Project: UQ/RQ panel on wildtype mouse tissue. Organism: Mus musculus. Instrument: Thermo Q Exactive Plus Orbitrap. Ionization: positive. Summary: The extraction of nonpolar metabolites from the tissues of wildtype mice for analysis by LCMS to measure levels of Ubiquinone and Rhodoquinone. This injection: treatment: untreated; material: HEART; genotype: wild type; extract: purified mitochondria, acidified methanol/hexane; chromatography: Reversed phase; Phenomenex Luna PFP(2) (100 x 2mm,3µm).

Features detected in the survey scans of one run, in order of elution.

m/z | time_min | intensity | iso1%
764.527 | 11.01 | 1.4e4 | -
801.669 | 11.01 | 1.4e4 | 78
864.558 | 11.01 | 1.7e4 | -
749.517 | 11.02 | 1.6e4 | -
874.719 | 11.02 | 1.4e4 | -
848.479 | 11.03 | 1.4e4 | -
631.559 | 11.03 | 2.0e4 | -
862.512 | 11.03 | 1.7e4 | -
912.570 | 11.03 | 1.7e4 | -
847.476 | 11.04 | 1.6e4 | -
854.580 | 11.04 | 2.0e4 | -
874.744 | 11.04 | 2.0e4 | -
931.512 | 11.05 | 1.7e4 | -
764.508 | 11.05 | 1.5e4 | -
801.679 | 11.05 | 1.8e4 | -
864.558 | 11.05 | 1.6e4 | -
912.552 | 11.05 | 1.6e4 | -
903.564 | 11.06 | 1.5e4 | -
601.518 | 11.07 | 2.0e4 | -
776.560 | 11.07 | 1.8e4 | -
862.527 | 11.07 | 1.4e4 | -
601.526 | 11.07 | 1.8e4 | -
794.577 | 11.07 | 1.5e4 | -
854.581 | 11.08 | 1.6e4 | -
890.609 | 11.08 | 2.4e4 | -
864.569 | 11.08 | 1.9e4 | -
862.517 | 11.09 | 1.4e4 | -
882.620 | 11.09 | 2.9e4 | -
800.644 | 11.09 | 1.8e4 | -
874.720 | 11.10 | 1.6e4 | -
800.631 | 11.10 | 2.0e4 | -
912.551 | 11.11 | 1.5e4 | -
861.521 | 11.12 | 1.8e4 | 75
908.625 | 11.12 | 1.6e4 | -
801.676 | 11.13 | 1.8e4 | -
903.579 | 11.13 | 1.9e4 | -
854.579 | 11.14 | 1.9e4 | -
801.686 | 11.15 | 1.8e4 | 41
903.588 | 11.16 | 1.9e4 | -
891.609 | 11.16 | 1.5e4 | -
752.537 | 11.16 | 1.5e4 | -
775.600 | 11.16 | 1.4e4 | -
749.518 | 11.16 | 1.8e4 | -
912.568 | 11.16 | 1.7e4 | -
877.554 | 11.16 | 1.6e4 | -
854.584 | 11.16 | 1.8e4 | -
927.524 | 11.17 | 2.1e4 | -
874.747 | 11.18 | 1.5e4 | -
864.561 | 11.18 | 1.9e4 | -
752.535 | 11.19 | 1.4e4 | -
903.577 | 11.19 | 1.9e4 | -
861.530 | 11.20 | 1.5e4 | -
854.584 | 11.20 | 1.8e4 | -
842.558 | 11.21 | 1.5e4 | -
862.542 | 11.21 | 1.5e4 | -
801.690 | 11.21 | 1.8e4 | -
870.553 | 11.21 | 1.7e4 | 71
800.641 | 11.22 | 1.8e4 | -
876.555 | 11.22 | 2.8e4 | -
749.521 | 11.22 | 1.7e4 | -
801.687 | 11.22 | 1.8e4 | -
878.572 | 11.22 | 1.6e4 | -
861.516 | 11.23 | 1.5e4 | -
773.590 | 11.24 | 1.5e4 | -
908.637 | 11.24 | 1.5e4 | -
847.633 | 11.24 | 1.5e4 | -
601.524 | 11.24 | 1.7e4 | -
631.557 | 11.24 | 2.0e4 | -
749.518 | 11.24 | 1.9e4 | -
796.572 | 11.24 | 1.4e4 | -
876.549 | 11.25 | 2.7e4 | -
912.562 | 11.27 | 1.7e4 | -
854.575 | 11.28 | 1.8e4 | -
718.543 | 11.28 | 1.5e4 | -
864.564 | 11.29 | 1.8e4 | -
835.611 | 11.29 | 2.4e4 | -
801.682 | 11.29 | 1.8e4 | -
892.643 | 11.29 | 1.5e4 | -
747.581 | 11.30 | 2.5e4 | -
908.626 | 11.30 | 1.6e4 | -
800.637 | 11.31 | 2.1e4 | -
748.612 | 11.31 | 1.4e4 | -
752.530 | 11.31 | 1.4e4 | -
890.598 | 11.31 | 2.8e4 | 41
748.610 | 11.32 | 1.6e4 | -
844.614 | 11.33 | 2.2e4 | -
749.518 | 11.33 | 1.7e4 | -
600.494 | 11.33 | 1.4e4 | -
776.562 | 11.33 | 1.7e4 | -
874.741 | 11.35 | 2.1e4 | -
820.593 | 11.35 | 1.6e4 | -
903.585 | 11.35 | 2.2e4 | -
801.688 | 11.35 | 1.7e4 | -
776.552 | 11.36 | 1.6e4 | -
874.746 | 11.36 | 1.6e4 | -
749.519 | 11.36 | 1.7e4 | -
872.635 | 11.37 | 1.7e4 | -
844.619 | 11.37 | 1.7e4 | -
861.527 | 11.38 | 1.9e4 | -
752.530 | 11.38 | 1.6e4 | -
912.558 | 11.38 | 1.5e4 | -
793.565 | 11.39 | 2.4e4 | -
832.595 | 11.40 | 2.0e4 | -
847.634 | 11.40 | 1.7e4 | -
801.685 | 11.40 | 1.7e4 | -
862.530 | 11.40 | 1.7e4 | -
872.644 | 11.41 | 1.7e4 | -
776.563 | 11.41 | 1.6e4 | -
908.633 | 11.41 | 1.4e4 | -
844.610 | 11.41 | 2.1e4 | -
874.744 | 11.41 | 1.9e4 | -
861.532 | 11.42 | 1.4e4 | -
912.573 | 11.42 | 1.7e4 | -
835.617 | 11.43 | 2.8e4 | -
748.611 | 11.44 | 1.4e4 | -
820.601 | 11.45 | 1.4e4 | -
801.672 | 11.46 | 1.6e4 | -
908.629 | 11.47 | 1.6e4 | -
